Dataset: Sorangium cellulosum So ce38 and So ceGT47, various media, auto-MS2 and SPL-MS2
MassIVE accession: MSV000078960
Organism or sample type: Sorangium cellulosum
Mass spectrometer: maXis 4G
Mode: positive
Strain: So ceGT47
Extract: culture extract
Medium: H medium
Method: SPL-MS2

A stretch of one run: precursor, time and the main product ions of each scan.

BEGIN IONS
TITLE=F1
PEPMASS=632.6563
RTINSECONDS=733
222.095 12
250.127 100
251.130 14
278.121 29
279.124 11
296.133 13
320.130 10
424.192 10
442.204 26
443.208 13
460.214 20
560.323 12
578.328 12
579.339 10
596.338 29
597.343 17
614.352 16
615.353 8
END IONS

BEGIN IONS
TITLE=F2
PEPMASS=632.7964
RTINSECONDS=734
222.095 12
250.126 100
251.129 18
278.121 24
296.131 7
396.198 10
414.211 7
424.193 15
442.203 20
460.214 16
542.307 6
560.316 9
578.327 18
579.332 6
596.339 28
597.343 11
614.351 18
615.353 9
END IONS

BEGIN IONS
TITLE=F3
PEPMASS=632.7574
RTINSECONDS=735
222.095 15
249.119 6
250.126 100
251.129 18
278.121 33
296.131 8
354.188 7
396.198 7
414.209 6
424.195 15
442.204 17
443.206 9
460.215 15
560.318 12
578.328 12
596.340 25
597.341 8
614.350 15
END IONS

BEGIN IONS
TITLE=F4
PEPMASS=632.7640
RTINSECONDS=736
222.094 15
250.126 100
251.130 18
278.121 33
279.123 11
354.189 7
396.198 11
414.208 12
424.194 13
442.203 26
460.215 22
461.219 9
560.317 14
578.328 17
596.339 24
597.340 19
614.349 21
615.356 7
END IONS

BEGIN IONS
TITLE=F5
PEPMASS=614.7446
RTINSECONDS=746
250.126 100
251.130 11
266.120 12
268.136 9
278.121 27
296.131 8
354.188 21
372.198 14
396.198 9
424.194 7
442.204 10
460.214 14
478.292 13
560.317 8
578.328 19
579.333 10
596.339 43
597.340 12
END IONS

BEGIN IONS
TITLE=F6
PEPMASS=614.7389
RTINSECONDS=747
250.126 100
251.130 13
266.121 10
268.135 10
278.120 20
279.124 8
354.187 16
372.198 11
414.209 10
442.203 9
460.214 15
461.217 8
472.249 6
560.320 8
578.328 13
579.331 9
596.338 32
597.341 18
END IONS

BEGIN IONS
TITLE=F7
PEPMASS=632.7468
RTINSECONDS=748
250.127 100
251.129 15
266.121 6
268.136 7
278.121 22
354.188 13
372.199 12
396.198 6
414.209 7
442.204 11
460.214 17
560.318 7
578.329 19
579.332 7
596.340 33
597.342 12
614.351 30
615.352 12
END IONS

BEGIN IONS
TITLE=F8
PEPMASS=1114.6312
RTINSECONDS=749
165.128 4
250.126 12
278.120 6
414.206 3
460.213 12
490.257 3
560.319 5
561.319 4
578.328 16
579.328 9
596.339 74
597.343 31
598.344 9
599.346 6
614.349 100
615.351 36
616.352 10
617.348 8
END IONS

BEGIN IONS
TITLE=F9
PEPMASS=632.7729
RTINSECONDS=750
250.126 100
251.129 15
266.122 7
268.136 8
278.121 32
354.187 15
372.199 13
396.198 10
414.209 10
442.204 11
460.214 23
560.318 9
578.328 22
579.332 10
596.339 34
597.342 15
614.350 39
615.353 14
END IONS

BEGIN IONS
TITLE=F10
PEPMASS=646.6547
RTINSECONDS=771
250.126 100
251.128 16
266.120 11
278.120 17
368.205 14
372.199 7
386.214 17
410.214 9
428.225 9
456.218 7
474.230 13
486.266 7
592.343 22
593.347 12
610.355 33
611.357 13
628.367 23
629.367 10
END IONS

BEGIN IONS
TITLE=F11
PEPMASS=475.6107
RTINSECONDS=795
173.132 43
183.117 49
187.148 41
197.132 54
199.149 48
201.164 42
209.132 46
211.149 75
213.164 46
215.143 48
223.148 51
225.164 59
229.158 43
285.148 46
287.165 49
303.159 41
439.283 66
457.294 100
END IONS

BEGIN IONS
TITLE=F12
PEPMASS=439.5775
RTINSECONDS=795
171.117 70
183.116 65
185.133 69
195.117 67
197.133 66
199.148 61
209.133 81
210.138 58
211.148 100
213.163 83
225.163 69
237.164 81
247.148 59
249.163 59
251.179 58
263.179 58
353.208 64
421.272 97
END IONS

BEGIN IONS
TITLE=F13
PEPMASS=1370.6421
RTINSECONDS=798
193.159 23
225.111 15
247.132 15
315.194 16
343.190 22
361.199 29
421.271 33
422.277 12
439.283 100
440.286 43
455.278 32
457.294 86
458.299 23
877.559 15
895.572 29
896.572 13
913.580 25
914.583 13
END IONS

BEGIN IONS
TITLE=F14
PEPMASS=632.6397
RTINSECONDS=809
250.126 100
251.129 19
266.123 7
268.136 25
269.139 5
278.121 27
372.198 5
442.203 22
443.207 7
460.214 40
461.216 13
560.318 5
578.330 11
596.340 55
597.344 18
598.340 7
614.349 26
615.353 12
END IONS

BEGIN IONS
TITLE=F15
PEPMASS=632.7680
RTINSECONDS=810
250.127 100
251.129 15
252.123 5
266.121 6
268.137 21
278.121 23
372.199 5
414.209 5
442.204 24
443.207 7
460.214 40
461.218 11
578.329 12
596.340 56
597.343 22
598.341 7
614.351 30
615.353 12
END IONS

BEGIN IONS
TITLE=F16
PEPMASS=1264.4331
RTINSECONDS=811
250.126 4
460.215 6
578.329 4
596.340 48
597.342 18
598.343 6
614.351 100
615.354 39
616.353 13
END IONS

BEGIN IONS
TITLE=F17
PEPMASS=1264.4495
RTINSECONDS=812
460.214 3
596.340 40
597.343 15
598.343 4
614.352 100
615.354 37
616.354 10
END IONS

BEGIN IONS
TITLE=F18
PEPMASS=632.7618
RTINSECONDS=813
250.126 100
251.129 17
266.121 4
268.136 21
278.121 20
296.132 5
372.199 5
442.204 21
443.207 7
460.215 40
461.218 10
578.329 13
579.331 6
596.340 55
597.342 19
598.341 6
614.350 25
615.353 9
END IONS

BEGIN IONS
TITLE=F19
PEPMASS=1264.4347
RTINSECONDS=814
250.126 5
460.214 8
461.217 3
578.328 4
596.339 52
597.342 21
598.341 6
614.350 100
615.353 41
616.354 13
617.352 3
END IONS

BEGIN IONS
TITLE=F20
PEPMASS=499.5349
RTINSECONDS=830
367.260 100
368.269 41
397.270 45
419.285 29
429.222 34
437.302 58
481.292 82
482.293 41
END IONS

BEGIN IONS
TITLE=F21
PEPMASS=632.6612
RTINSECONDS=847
250.126 100
251.129 12
266.121 17
268.137 10
269.284 10
278.121 23
354.189 17
372.199 19
400.193 12
430.204 13
442.205 15
460.215 12
560.316 13
578.329 44
579.333 19
596.339 52
597.341 25
614.346 14
END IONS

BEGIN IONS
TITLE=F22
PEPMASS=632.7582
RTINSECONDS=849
250.126 100
251.129 13
266.121 18
268.136 10
278.121 34
354.188 24
372.199 23
384.198 10
400.193 11
430.204 16
442.205 14
460.214 22
560.318 23
578.329 54
579.331 25
596.339 76
597.342 32
598.341 9
END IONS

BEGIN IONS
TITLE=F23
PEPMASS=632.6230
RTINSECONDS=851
250.126 100
266.121 23
268.135 22
278.122 44
285.280 18
354.187 28
372.196 33
402.208 12
430.204 17
442.204 21
460.214 19
560.317 14
578.329 49
579.330 17
593.490 16
596.339 93
597.341 29
598.343 14
END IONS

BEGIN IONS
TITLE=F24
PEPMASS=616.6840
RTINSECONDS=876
250.126 100
251.129 16
266.121 16
268.136 30
278.121 15
296.132 8
372.199 8
426.209 36
427.213 12
444.220 92
445.223 31
446.220 11
562.335 9
580.345 27
581.347 11
598.355 70
599.359 27
600.360 10
END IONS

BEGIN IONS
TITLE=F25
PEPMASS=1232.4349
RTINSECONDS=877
444.219 16
445.221 5
580.345 16
581.347 6
598.355 100
599.358 36
600.357 10
616.365 6
END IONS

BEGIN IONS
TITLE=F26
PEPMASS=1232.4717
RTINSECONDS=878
444.220 18
445.222 5
462.230 5
580.344 15
581.347 7
598.355 100
599.358 35
600.357 12
601.357 4
616.366 7
END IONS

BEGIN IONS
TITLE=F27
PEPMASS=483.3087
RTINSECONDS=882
275.126 5
313.273 11
325.216 6
369.202 4
387.214 73
388.217 25
389.221 4
421.307 4
483.307 100
END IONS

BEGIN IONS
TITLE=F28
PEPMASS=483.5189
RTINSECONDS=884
313.274 8
325.214 4
387.214 100
388.218 31
421.308 8
END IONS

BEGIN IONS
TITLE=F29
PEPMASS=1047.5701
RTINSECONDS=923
636.529 7
879.459 5
939.470 34
940.473 29
941.477 5
1029.555 6
1030.554 9
1047.565 100
END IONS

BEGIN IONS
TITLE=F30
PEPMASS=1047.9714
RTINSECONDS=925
389.160 13
479.238 15
573.266 16
879.446 12
939.469 100
940.475 55
941.479 12
1030.564 14
END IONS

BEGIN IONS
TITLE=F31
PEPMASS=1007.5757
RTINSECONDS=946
231.139 9
249.113 9
269.283 34
285.280 9
331.149 8
359.148 8
361.161 10
365.173 8
479.242 21
497.255 15
498.259 9
515.261 14
593.489 52
594.492 17
636.532 100
637.534 35
638.538 15
1007.576 10
END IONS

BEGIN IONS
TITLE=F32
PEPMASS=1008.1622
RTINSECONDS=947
229.122 8
269.284 20
270.286 8
425.177 9
461.231 8
467.237 8
475.304 14
479.244 14
497.253 23
498.257 7
515.261 18
593.491 29
594.491 16
636.531 100
637.533 24
638.536 10
871.458 9
989.557 8
END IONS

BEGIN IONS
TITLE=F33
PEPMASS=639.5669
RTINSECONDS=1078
211.241 10
269.284 100
270.287 35
285.279 37
351.299 19
365.245 10
365.317 17
366.298 10
369.309 30
383.254 17
383.328 19
495.512 10
593.487 54
594.492 54
595.496 14
636.531 50
637.535 36
639.565 43
END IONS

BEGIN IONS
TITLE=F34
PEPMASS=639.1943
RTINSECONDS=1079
211.243 16
269.283 100
270.289 36
285.278 34
351.301 61
352.285 29
365.247 16
365.316 21
366.299 15
369.310 69
383.255 33
383.325 21
385.339 15
387.321 20
593.489 68
594.496 39
636.530 50
637.536 22
END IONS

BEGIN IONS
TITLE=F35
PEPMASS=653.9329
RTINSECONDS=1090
251.237 14
319.311 9
347.305 11
348.309 7
365.314 100
366.301 34
367.303 11
383.326 91
384.328 28
385.341 20
386.347 7
391.280 13
392.286 6
401.337 18
635.571 9
636.531 29
636.571 7
637.534 11
END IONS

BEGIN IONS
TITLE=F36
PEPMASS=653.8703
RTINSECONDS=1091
233.229 7
251.237 11
347.303 20
365.316 96
366.299 41
366.316 23
367.302 8
383.326 100
384.329 25
385.342 24
391.284 7
401.337 35
402.340 13
411.320 6
413.263 8
635.568 11
636.532 29
637.532 9
END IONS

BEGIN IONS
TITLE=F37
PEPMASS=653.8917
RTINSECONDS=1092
233.225 8
251.238 8
347.305 22
365.315 82
366.300 42
366.317 28
367.303 10
383.326 100
384.329 23
385.341 22
386.346 6
391.283 7
401.336 34
402.340 10
413.264 6
635.569 11
636.529 22
636.578 7
END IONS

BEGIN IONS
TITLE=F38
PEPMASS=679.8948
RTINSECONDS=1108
201.124 11
219.211 9
259.241 16
277.254 19
278.254 8
373.320 15
385.341 24
386.346 15
391.332 75
392.320 26
409.342 100
410.345 33
427.351 32
636.531 23
637.532 11
661.586 11
END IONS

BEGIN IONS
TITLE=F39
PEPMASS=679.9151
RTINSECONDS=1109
201.123 10
259.246 8
277.251 18
373.323 16
385.342 21
386.342 10
391.331 71
392.315 41
393.322 11
409.342 100
410.343 18
427.352 34
636.534 37
637.536 24
650.510 9
661.586 25
END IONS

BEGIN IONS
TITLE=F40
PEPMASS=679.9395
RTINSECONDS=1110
183.113 11
201.124 18
277.252 32
373.319 18
374.321 9
385.340 16
386.347 18
391.331 74
392.317 36
393.319 21
409.342 100
410.343 28
411.340 9
427.353 24
636.531 79
637.531 17
661.583 15
662.584 10
END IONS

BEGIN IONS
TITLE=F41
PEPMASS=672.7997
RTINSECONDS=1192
278.246 8
279.265 9
531.476 100
532.479 37
533.484 10
579.536 5
636.529 6
650.515 5
END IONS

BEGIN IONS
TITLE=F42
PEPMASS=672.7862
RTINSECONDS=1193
278.247 18
395.251 10
531.476 100
532.478 51
533.482 11
536.507 5
599.496 5
END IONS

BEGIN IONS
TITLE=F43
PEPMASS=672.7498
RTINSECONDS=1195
278.247 8
279.270 6
531.476 100
532.479 48
533.481 7
636.529 4
END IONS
